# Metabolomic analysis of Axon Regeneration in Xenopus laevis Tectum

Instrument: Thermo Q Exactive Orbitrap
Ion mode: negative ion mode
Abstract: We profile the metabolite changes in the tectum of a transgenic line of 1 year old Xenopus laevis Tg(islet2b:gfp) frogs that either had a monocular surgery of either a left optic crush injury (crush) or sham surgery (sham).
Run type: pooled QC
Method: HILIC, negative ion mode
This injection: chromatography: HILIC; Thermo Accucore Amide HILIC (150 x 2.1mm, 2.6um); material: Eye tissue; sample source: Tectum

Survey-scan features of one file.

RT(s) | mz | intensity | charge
439 | 87.725 | 7.1e2 | -
441 | 144.991 | 3.1e2 | -
444 | 789.521 | 7.6e2 | -
444 | 87.728 | 6.7e2 | -
444 | 344.979 | 5.9e2 | -
447 | 107.993 | 3.4e3 | -
447 | 92.927 | 3.2e3 | -
447 | 84.950 | 2.7e3 | -
447 | 94.924 | 2.1e3 | -
447 | 89.023 | 2.0e3 | -
447 | 211.065 | 7.3e2 | -
449 | 102.956 | 1.3e4 | -
449 | 128.959 | 8.7e3 | -
449 | 92.006 | 7.6e3 | -
449 | 136.861 | 3.1e3 | -
449 | 137.008 | 2.8e3 | -
449 | 160.915 | 2.2e3 | -
449 | 150.886 | 1.4e3 | -
449 | 171.870 | 1.2e3 | -
449 | 236.087 | 8.4e2 | -
449 | 789.503 | 8.0e2 | -
450 | 131.368 | 2.8e2 | -
452 | 130.957 | 5.7e2 | -
452 | 442.894 | 5.4e2 | -
452 | 312.865 | 4.2e2 | -
453 | 162.982 | 4.5e2 | -
455 | 134.864 | 1.9e4 | -
455 | 134.865 | 1.2e4 | -
455 | 170.870 | 9.6e3 | -
455 | 136.862 | 8.8e3 | -
455 | 102.956 | 7.6e3 | -
455 | 210.061 | 7.2e3 | -
455 | 235.084 | 6.9e3 | -
455 | 172.867 | 6.2e3 | -
455 | 218.093 | 5.8e3 | -
455 | 258.916 | 5.1e3 | -
455 | 146.965 | 4.7e3 | -
455 | 180.899 | 4.4e3 | -
455 | 174.955 | 4.3e3 | -
455 | 119.946 | 4.2e3 | -
